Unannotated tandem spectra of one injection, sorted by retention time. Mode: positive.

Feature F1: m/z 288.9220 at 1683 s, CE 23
75.084:44 96.078:43 163.063:50 202.089:100 202.880:45 270.094:49

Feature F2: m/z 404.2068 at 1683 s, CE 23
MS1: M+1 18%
84.928:50 90.992:50 94.003:48 102.107:45 202.089:100 228.965:84 231.212:46 344.391:49

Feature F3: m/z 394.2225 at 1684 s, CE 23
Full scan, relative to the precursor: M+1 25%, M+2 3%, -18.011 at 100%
61.429:74 77.116:65 88.978:100 99.317:63 99.892:58 117.511:65 130.827:71 181.602:67 261.565:59 264.629:64

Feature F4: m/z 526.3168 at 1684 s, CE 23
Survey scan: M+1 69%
88.095:87 210.196:94 349.031:99 478.309:100

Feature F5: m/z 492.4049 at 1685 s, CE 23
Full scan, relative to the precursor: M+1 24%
56.006:100 63.958:79 85.004:77 131.824:81 131.830:84 297.163:100 384.865:92

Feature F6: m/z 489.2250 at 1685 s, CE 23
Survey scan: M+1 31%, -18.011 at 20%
214.800:4 218.134:4 228.962:6 274.335:4 443.382:5 489.225:100

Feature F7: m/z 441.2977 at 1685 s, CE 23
60.050:21 116.875:25 441.299:100

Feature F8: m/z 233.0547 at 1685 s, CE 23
88.978:16 90.928:8 162.926:8 228.973:10 233.054:100

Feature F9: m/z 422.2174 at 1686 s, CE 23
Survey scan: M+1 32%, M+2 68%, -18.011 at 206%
78.883:44 88.978:53 228.970:100 255.909:41

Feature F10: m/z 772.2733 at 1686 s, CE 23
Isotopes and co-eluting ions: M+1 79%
80.948:86 107.017:57 202.089:100 228.969:85

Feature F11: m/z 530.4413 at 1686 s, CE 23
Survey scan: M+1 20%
133.299:44 202.089:100 252.560:45 263.428:49

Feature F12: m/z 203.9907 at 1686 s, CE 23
75.903:16 131.078:14 135.838:14 142.876:16 202.066:26 203.990:100

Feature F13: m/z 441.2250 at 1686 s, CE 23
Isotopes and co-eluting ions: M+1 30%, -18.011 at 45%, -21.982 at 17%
76.060:3 228.971:3 275.330:3 341.050:3 347.430:3 441.224:100

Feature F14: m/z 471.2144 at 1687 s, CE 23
104.104:15 114.995:16 129.076:15 441.094:15 471.214:100

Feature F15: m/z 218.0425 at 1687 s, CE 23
51.047:11 67.000:12 78.956:12 120.134:11 218.043:100

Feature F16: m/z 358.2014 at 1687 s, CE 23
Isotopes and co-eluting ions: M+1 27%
68.829:87 69.268:90 84.242:84 104.423:100 106.255:84 151.884:81 167.738:96 258.679:94

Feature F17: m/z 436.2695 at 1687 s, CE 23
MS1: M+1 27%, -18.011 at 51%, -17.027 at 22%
88.978:100 135.884:82 161.201:73 189.940:86 218.128:91 228.962:99

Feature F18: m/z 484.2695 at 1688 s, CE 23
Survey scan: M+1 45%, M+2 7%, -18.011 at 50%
102.883:53 122.832:59 295.222:60 473.734:47 484.276:100

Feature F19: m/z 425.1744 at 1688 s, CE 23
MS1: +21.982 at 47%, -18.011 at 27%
202.089:41 203.185:27 216.274:23 228.969:53 269.705:24 389.873:29 425.173:100

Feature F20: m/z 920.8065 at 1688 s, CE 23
202.089:100 600.933:64 608.099:59 623.474:72 853.249:69

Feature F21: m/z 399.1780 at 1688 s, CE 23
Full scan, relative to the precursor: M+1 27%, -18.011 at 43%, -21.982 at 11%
55.029:2 88.978:2 357.958:2 399.178:100

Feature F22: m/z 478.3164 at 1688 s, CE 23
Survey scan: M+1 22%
81.009:85 182.175:84 230.173:80 273.792:100

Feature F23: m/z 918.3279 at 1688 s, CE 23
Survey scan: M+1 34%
202.077:100 213.757:18 351.311:18 513.140:23 605.648:19 624.485:20 643.831:22 903.086:23

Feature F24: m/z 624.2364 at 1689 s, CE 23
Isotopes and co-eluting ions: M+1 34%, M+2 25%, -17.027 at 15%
87.054:23 147.839:20 150.096:22 153.164:18 202.078:100 229.029:23 231.978:18 254.724:19 505.903:20 555.306:18

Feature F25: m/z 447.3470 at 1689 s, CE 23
66.066:20 146.171:18 183.058:18 202.078:100 207.131:17 213.001:18 233.142:21 355.119:20 377.248:18 387.757:18 429.146:42

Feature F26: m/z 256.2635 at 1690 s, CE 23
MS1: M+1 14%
202.078:2 256.263:100

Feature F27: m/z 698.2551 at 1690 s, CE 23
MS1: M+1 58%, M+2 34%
86.067:16 101.113:20 202.078:100 228.964:45 252.894:16 328.737:16 352.342:18 421.128:21 546.504:19

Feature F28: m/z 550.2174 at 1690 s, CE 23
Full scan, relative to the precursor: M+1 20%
87.094:15 202.078:100 401.091:16 544.416:16

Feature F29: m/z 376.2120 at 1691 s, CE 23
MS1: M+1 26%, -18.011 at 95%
64.937:14 65.006:14 136.167:15 169.030:15 202.078:100 228.963:23 237.730:15

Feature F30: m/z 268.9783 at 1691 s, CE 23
119.128:14 196.963:14 202.078:100 249.842:18

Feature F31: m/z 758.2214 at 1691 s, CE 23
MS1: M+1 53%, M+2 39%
101.862:4 149.045:10 167.056:7 221.085:13 225.043:8 228.968:9 239.096:21 277.203:5 281.051:36 295.105:7 299.061:100 341.019:12 355.069:35 359.029:31 413.193:4 415.037:31 429.089:50 432.173:6 503.106:50 554.571:6 681.941:6 693.791:5

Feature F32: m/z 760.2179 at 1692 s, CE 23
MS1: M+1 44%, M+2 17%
80.948:62 106.868:44 189.976:50 230.020:45 234.142:44 299.062:64 300.063:100 301.060:80 302.060:59 431.086:67 506.105:58 624.483:55 668.297:48 694.714:49

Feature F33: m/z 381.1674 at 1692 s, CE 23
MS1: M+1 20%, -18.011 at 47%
95.883:5 190.938:6 381.167:100

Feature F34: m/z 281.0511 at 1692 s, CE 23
111.880:69 132.898:70 227.233:77 281.051:100

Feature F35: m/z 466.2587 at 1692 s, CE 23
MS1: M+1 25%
53.941:70 68.074:77 85.084:70 88.978:100 92.992:70 102.908:62 129.139:73 198.796:67 216.752:69 218.191:72 256.916:70 337.935:78 424.855:79

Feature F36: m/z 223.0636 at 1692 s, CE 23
67.007:19 84.895:18 219.201:19 221.168:17 223.064:100

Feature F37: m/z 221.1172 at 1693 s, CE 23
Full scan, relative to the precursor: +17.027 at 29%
52.008:7 52.068:7 52.953:8 75.032:8 90.977:18 221.117:100

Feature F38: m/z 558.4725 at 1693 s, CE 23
142.900:98 150.098:100 295.843:98 383.156:91

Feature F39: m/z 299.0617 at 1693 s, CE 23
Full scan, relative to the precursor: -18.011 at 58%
78.104:72 225.127:100 228.966:72 242.120:73 299.063:82

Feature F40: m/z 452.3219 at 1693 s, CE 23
69.934:71 88.978:100 228.969:88 275.037:72 311.839:66 399.791:70

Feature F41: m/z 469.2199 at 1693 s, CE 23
85.047:34 259.165:27 294.733:31 469.221:100

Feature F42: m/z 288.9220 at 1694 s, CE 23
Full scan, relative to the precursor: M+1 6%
90.977:100 165.096:74 205.255:78 222.888:82 228.967:95 251.135:73

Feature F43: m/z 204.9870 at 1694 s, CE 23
47.013:10 69.926:10 88.978:23 202.089:18 204.987:100

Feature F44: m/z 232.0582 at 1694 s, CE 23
71.913:10 81.111:11 105.038:10 142.942:10 232.058:100

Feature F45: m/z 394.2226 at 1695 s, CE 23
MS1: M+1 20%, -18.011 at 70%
54.928:46 85.955:50 202.089:100 278.699:49 315.968:52

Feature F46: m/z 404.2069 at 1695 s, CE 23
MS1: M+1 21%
87.076:66 202.089:100 231.852:58 292.816:58 364.734:58 387.701:65

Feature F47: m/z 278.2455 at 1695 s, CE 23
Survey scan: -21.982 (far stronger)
105.023:61 202.089:100

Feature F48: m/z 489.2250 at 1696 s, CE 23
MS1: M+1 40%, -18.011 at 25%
59.902:6 202.089:13 210.757:7 248.306:6 380.232:6 418.995:7 489.225:100

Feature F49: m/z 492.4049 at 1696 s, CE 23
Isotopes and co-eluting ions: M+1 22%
61.840:86 75.529:90 75.672:100 88.978:86 92.616:84 101.192:81 118.217:96 136.554:71 158.658:79 179.461:85 355.183:93 381.704:100

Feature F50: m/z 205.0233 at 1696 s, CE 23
58.909:10 115.909:10 202.089:15 205.024:100

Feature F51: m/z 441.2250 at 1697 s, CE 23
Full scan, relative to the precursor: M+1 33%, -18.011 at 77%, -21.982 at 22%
62.045:3 113.908:3 311.050:3 382.834:3 399.744:3 441.224:100

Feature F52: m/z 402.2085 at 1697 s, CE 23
57.636:71 72.924:70 73.316:68 78.178:65 82.472:65 94.900:64 102.716:69 127.313:69 152.360:66 228.962:100

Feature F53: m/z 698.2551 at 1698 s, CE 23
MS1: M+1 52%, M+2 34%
88.978:100 99.927:88 228.970:84 349.712:77 476.450:78 642.644:89

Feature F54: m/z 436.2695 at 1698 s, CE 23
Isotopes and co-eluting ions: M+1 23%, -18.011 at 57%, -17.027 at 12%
183.786:48 184.975:48 202.089:100 225.874:49 228.972:61

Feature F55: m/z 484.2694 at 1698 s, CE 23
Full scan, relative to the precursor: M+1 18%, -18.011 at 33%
61.907:48 94.861:47 105.117:45 111.884:53 183.203:51 202.066:100 202.089:80 206.122:55 209.958:46 237.932:41 292.889:41 437.413:42 484.275:62

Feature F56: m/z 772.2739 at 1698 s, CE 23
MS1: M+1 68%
80.948:100 105.047:80 129.157:71 180.081:74 648.372:86 723.525:85

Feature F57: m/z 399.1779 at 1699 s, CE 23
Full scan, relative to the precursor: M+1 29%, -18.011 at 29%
117.890:2 180.802:2 205.109:2 307.064:2 307.193:2 399.177:100

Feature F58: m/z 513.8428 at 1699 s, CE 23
104.982:77 132.176:100 211.052:85 311.839:79 332.070:92 410.263:90 416.369:96

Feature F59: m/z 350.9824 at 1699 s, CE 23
62.031:96 77.073:82 93.860:87 168.963:100 181.163:99 285.184:92

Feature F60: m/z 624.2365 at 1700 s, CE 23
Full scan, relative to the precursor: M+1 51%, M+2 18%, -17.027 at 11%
85.994:100 110.904:89 235.840:100 247.042:98 311.006:90

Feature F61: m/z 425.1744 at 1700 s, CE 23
101.980:28 114.936:31 202.089:44 331.994:25 425.175:100

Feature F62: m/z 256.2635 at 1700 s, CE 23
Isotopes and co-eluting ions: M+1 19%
146.965:1 256.263:100

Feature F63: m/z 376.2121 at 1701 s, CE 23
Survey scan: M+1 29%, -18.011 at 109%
56.043:78 88.978:100 117.850:62 228.969:89 229.111:66 274.742:79

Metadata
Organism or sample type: Homo sapiens
Acquired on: Thermo Orbitrap Exploris 240
Time: 48 hours post infection
Treatment: mock infection
Material: cultured fibroblast cells
Strain: HFF-hTERT fibroblasts
This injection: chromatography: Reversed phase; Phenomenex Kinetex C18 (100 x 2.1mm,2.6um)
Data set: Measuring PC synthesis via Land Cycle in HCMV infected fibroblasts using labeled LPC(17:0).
